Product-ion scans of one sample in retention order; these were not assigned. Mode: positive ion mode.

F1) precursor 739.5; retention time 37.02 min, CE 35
tall at m/z 597.5, 598.5.
medium at m/z 599.5.

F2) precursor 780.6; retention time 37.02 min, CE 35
tall at m/z 500.4, 507.6, 518.5, 521.7, 548.8, 597.5, 668.3, 719.5, 744.3, 760.4.

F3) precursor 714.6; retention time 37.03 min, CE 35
tall at m/z 696.4.
medium at m/z 534.4, 573.5, 574.6, 695.3.
short at m/z 552.1, 597.5, 598.6, 600.5.

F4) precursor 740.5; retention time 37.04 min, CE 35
tall at m/z 597.5, 598.5.
medium at m/z 599.5.

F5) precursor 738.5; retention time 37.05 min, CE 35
tall at m/z 597.5, 598.5.

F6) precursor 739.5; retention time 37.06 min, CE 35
tall at m/z 597.5, 598.5.
medium at m/z 599.6.

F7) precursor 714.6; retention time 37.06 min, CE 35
tall at m/z 696.5.
medium at m/z 534.4, 573.5, 574.6, 695.9.
short at m/z 516.6, 597.5, 598.6, 600.6, 694.7.

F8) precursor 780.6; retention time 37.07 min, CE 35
tall at m/z 379.0, 500.4, 520.5, 548.9, 555.4, 666.7, 682.5, 689.7, 733.2, 737.5.

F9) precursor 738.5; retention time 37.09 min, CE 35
tall at m/z 597.5.
medium at m/z 598.5.

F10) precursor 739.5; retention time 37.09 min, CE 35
tall at m/z 597.6, 598.5.
medium at m/z 599.5.

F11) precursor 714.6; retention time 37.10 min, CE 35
tall at m/z 696.4.
medium at m/z 534.5, 573.5, 574.6, 695.7.
short at m/z 516.6, 552.3, 597.5, 598.6, 600.6.

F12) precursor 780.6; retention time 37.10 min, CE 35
tall at m/z 349.4, 498.0, 500.5, 501.8, 502.5, 518.4, 519.6, 640.4, 669.3, 681.5.

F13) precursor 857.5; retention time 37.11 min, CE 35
tall at m/z 597.5.
medium at m/z 317.3, 596.9, 598.6.
short at m/z 595.7, 615.7.

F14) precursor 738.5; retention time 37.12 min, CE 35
tall at m/z 597.5.
medium at m/z 598.5.

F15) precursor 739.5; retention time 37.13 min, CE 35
tall at m/z 597.5, 598.5.
medium at m/z 599.5.

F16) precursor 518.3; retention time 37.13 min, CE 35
tall at m/z 184.1, 500.4.
medium at m/z 501.5.
short at m/z 185.2.

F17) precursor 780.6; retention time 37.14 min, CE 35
tall at m/z 453.5, 500.4, 502.6, 598.8, 667.4, 694.0, 745.1, 761.8.
medium at m/z 355.3, 648.7.

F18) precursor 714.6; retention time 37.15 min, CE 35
tall at m/z 696.3.
medium at m/z 534.4, 573.5, 574.6, 695.2.
short at m/z 516.5, 597.5, 598.6, 600.6, 697.2.

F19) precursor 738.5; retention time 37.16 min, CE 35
tall at m/z 597.5, 598.6.

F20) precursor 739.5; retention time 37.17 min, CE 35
tall at m/z 597.5, 598.5.
medium at m/z 599.6.

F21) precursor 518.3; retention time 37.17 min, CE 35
tall at m/z 184.1, 500.4.
medium at m/z 501.4.
short at m/z 185.2.

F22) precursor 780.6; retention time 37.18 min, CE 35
tall at m/z 502.4, 532.1, 583.4, 595.6, 598.5, 638.4, 639.2, 700.7, 728.7, 762.5.

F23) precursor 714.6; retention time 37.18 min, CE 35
tall at m/z 696.4.
medium at m/z 534.4, 573.5, 574.6.
short at m/z 516.6, 597.6, 598.5, 694.9.

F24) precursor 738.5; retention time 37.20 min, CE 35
tall at m/z 597.5, 598.6.

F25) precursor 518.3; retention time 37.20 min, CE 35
tall at m/z 184.1, 500.4.
medium at m/z 185.2, 501.5.

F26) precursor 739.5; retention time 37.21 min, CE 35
tall at m/z 597.5, 598.5.
medium at m/z 599.5.

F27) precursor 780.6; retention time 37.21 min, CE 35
tall at m/z 349.2, 497.1, 502.5, 518.4, 520.7, 583.8, 597.6, 608.5, 697.4, 747.3.

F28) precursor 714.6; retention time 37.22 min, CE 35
tall at m/z 696.4.
medium at m/z 534.4, 573.4, 574.5.
short at m/z 516.5, 597.6, 598.5, 695.2.

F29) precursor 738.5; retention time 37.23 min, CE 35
tall at m/z 597.5, 598.5.

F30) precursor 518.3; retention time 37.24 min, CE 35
tall at m/z 184.1, 500.4.
medium at m/z 501.4.
short at m/z 185.1.

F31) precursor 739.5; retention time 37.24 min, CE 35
tall at m/z 597.5, 598.5.
medium at m/z 599.6.

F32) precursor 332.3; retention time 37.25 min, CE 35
tall at m/z 191.1, 297.2.
medium at m/z 135.2.

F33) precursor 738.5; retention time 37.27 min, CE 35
tall at m/z 597.5, 598.6.

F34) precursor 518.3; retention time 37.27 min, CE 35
tall at m/z 184.1, 500.4.
medium at m/z 185.2, 501.4.

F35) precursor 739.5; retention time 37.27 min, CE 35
tall at m/z 597.5, 598.5.
medium at m/z 599.5.

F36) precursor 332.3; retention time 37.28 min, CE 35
tall at m/z 191.1, 297.2.
medium at m/z 135.1.

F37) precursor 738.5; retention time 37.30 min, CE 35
tall at m/z 597.5.
medium at m/z 598.6.

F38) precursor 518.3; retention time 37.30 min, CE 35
tall at m/z 184.1, 500.4.
medium at m/z 185.2, 501.5.

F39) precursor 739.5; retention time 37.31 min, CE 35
tall at m/z 597.5, 598.5.
medium at m/z 599.4.

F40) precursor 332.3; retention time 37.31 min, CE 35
tall at m/z 191.1, 297.2.
medium at m/z 135.2.

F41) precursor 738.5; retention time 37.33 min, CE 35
tall at m/z 597.5.
medium at m/z 598.5.

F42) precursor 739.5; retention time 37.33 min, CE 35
tall at m/z 597.4, 598.5.
medium at m/z 599.5.

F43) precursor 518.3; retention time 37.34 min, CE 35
tall at m/z 184.1, 500.3.
medium at m/z 501.4.
short at m/z 185.1.

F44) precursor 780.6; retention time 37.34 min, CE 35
tall at m/z 500.2, 518.3, 524.5, 589.3, 597.5, 667.7, 695.2, 760.7.
medium at m/z 246.3, 453.6.

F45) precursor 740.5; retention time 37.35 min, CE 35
tall at m/z 597.5, 598.5.
medium at m/z 599.5.

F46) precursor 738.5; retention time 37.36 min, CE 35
tall at m/z 597.5.
medium at m/z 598.6.

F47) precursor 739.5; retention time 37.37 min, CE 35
tall at m/z 597.5, 598.5.
medium at m/z 599.5.

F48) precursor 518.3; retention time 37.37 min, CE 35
tall at m/z 184.1, 500.4.
medium at m/z 185.1, 501.5.

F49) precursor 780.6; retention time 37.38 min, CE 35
tall at m/z 310.3, 500.6, 518.6, 520.5, 597.7, 598.5, 667.6, 674.6, 757.7, 763.2.

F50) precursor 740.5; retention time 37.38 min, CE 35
tall at m/z 597.5, 598.5.
medium at m/z 599.5.

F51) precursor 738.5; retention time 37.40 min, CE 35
tall at m/z 597.5, 598.5.

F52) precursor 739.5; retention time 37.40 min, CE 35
tall at m/z 597.5, 598.5.
short at m/z 599.6.

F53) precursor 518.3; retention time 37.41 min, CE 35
tall at m/z 184.1, 500.4.
medium at m/z 501.4.
short at m/z 185.1.

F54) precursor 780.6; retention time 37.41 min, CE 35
tall at m/z 500.3, 502.2, 520.3, 597.4, 680.4.
medium at m/z 264.4, 481.4, 607.9, 639.0, 733.5.

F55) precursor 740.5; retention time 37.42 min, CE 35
tall at m/z 597.5, 598.5.
medium at m/z 599.5.

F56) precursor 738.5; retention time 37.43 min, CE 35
tall at m/z 597.5, 598.5.

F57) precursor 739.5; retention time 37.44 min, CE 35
tall at m/z 597.5, 598.5.
medium at m/z 599.6.

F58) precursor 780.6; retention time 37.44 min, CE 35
tall at m/z 258.2, 500.5, 502.4, 550.7, 597.5, 633.0, 637.6, 667.5, 700.3, 722.2.

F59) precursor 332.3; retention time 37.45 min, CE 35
tall at m/z 191.2, 297.2.
medium at m/z 135.2.
short at m/z 121.3.

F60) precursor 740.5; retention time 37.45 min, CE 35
tall at m/z 597.5, 598.5.
medium at m/z 599.5.

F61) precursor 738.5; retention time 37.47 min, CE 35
tall at m/z 597.5, 598.5.

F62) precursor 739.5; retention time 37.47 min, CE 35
tall at m/z 597.5, 598.5.
medium at m/z 599.6.

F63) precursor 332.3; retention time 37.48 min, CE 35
tall at m/z 191.1, 297.2.
medium at m/z 135.2.

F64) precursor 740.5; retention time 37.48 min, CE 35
tall at m/z 597.5, 598.5.
medium at m/z 599.5.

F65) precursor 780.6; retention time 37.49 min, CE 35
tall at m/z 500.4, 502.5, 518.5, 595.6, 618.1, 651.4, 762.6.
medium at m/z 501.5, 589.4, 597.4.

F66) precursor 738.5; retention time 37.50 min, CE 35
tall at m/z 597.5, 598.6.

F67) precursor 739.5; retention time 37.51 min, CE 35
tall at m/z 597.5, 598.5.
medium at m/z 599.5.

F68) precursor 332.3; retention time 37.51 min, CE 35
tall at m/z 191.1, 297.2.
medium at m/z 135.2.

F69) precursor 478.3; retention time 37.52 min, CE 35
tall at m/z 337.4.
medium at m/z 338.4.
short at m/z 460.2.

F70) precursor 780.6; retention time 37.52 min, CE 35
tall at m/z 358.0, 500.5, 520.5, 626.5, 639.4, 649.5, 735.1, 738.7, 756.6.
medium at m/z 667.6.

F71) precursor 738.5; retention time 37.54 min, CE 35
tall at m/z 597.5.
medium at m/z 598.6.

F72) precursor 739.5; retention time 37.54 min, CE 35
tall at m/z 597.5, 598.5.
medium at m/z 599.6.

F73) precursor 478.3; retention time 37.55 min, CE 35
tall at m/z 337.3.
medium at m/z 338.4.
short at m/z 460.2.

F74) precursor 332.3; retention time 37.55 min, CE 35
tall at m/z 191.1, 297.2.
medium at m/z 135.3.

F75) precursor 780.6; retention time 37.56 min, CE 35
tall at m/z 500.5, 520.3, 597.5, 637.2, 681.6, 744.5, 760.9.
medium at m/z 443.4, 502.5, 666.3.

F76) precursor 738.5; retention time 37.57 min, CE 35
tall at m/z 597.5, 598.5.

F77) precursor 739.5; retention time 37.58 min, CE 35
tall at m/z 597.5, 598.5.
medium at m/z 599.6.

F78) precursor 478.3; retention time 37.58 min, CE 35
tall at m/z 337.3.
medium at m/z 338.4.
short at m/z 460.3.

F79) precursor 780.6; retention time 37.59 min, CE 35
tall at m/z 467.6, 500.3, 501.3, 502.4, 518.6, 553.8, 597.6, 735.5, 760.7, 761.6.

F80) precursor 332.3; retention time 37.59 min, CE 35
tall at m/z 191.1, 297.2.
medium at m/z 135.2.

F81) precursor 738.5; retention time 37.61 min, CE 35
tall at m/z 597.5.
medium at m/z 598.6.

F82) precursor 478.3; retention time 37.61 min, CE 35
tall at m/z 337.3.
medium at m/z 338.4.
short at m/z 460.2.

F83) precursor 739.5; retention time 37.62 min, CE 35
tall at m/z 597.5, 598.5.
medium at m/z 599.6.

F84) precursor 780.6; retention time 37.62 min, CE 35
tall at m/z 500.5, 501.5, 502.5, 518.6, 520.4, 553.4, 597.5, 601.5, 668.0, 758.0.

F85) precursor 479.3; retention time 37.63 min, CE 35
tall at m/z 337.4.
medium at m/z 338.3.
short at m/z 460.2.

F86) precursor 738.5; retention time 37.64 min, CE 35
tall at m/z 597.5, 598.5.

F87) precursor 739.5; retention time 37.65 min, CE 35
tall at m/z 597.5, 598.5.
medium at m/z 599.5.

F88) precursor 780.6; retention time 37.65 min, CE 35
tall at m/z 377.0, 445.1, 500.6, 502.3, 520.6, 553.4, 743.0, 761.5, 763.4, 764.0.

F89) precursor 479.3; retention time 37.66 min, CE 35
tall at m/z 337.3.
medium at m/z 338.3.
short at m/z 460.3.

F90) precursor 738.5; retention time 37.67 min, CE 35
tall at m/z 597.5.
medium at m/z 598.6.

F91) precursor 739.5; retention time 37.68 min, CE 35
tall at m/z 597.5, 598.5.
medium at m/z 599.5.

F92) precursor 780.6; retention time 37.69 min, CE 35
tall at m/z 502.3, 553.8, 587.6, 618.3, 744.1, 753.2, 760.8, 761.6.
medium at m/z 595.5, 598.7.

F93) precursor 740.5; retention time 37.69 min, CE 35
tall at m/z 597.5, 598.5.
medium at m/z 599.5.

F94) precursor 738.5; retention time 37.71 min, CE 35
tall at m/z 597.5, 598.5.

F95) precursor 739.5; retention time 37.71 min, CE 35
tall at m/z 597.5, 598.5.
medium at m/z 599.5.

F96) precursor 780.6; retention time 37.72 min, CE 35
tall at m/z 502.3, 518.9, 519.8, 520.5, 691.0, 703.9, 719.4, 745.1, 760.7, 762.7.

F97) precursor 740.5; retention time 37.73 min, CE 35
tall at m/z 597.5, 598.5.
medium at m/z 599.5.

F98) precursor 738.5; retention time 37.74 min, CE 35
tall at m/z 597.5, 598.5.

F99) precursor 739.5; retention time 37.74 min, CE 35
tall at m/z 597.5, 598.5.
medium at m/z 599.6.

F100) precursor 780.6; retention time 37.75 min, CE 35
tall at m/z 502.4, 548.9, 700.5, 762.8.
medium at m/z 500.4, 501.4, 518.6, 520.2, 667.9, 701.5.

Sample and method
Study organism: Glycine max
Acquired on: LTQ-FT (Thermo Fisher Scientific)
Run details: organism: Glycine max; tissue: green seed; cultivar: Tanbakuro
Dataset: Comparison of seed metabolites among soybean varieties
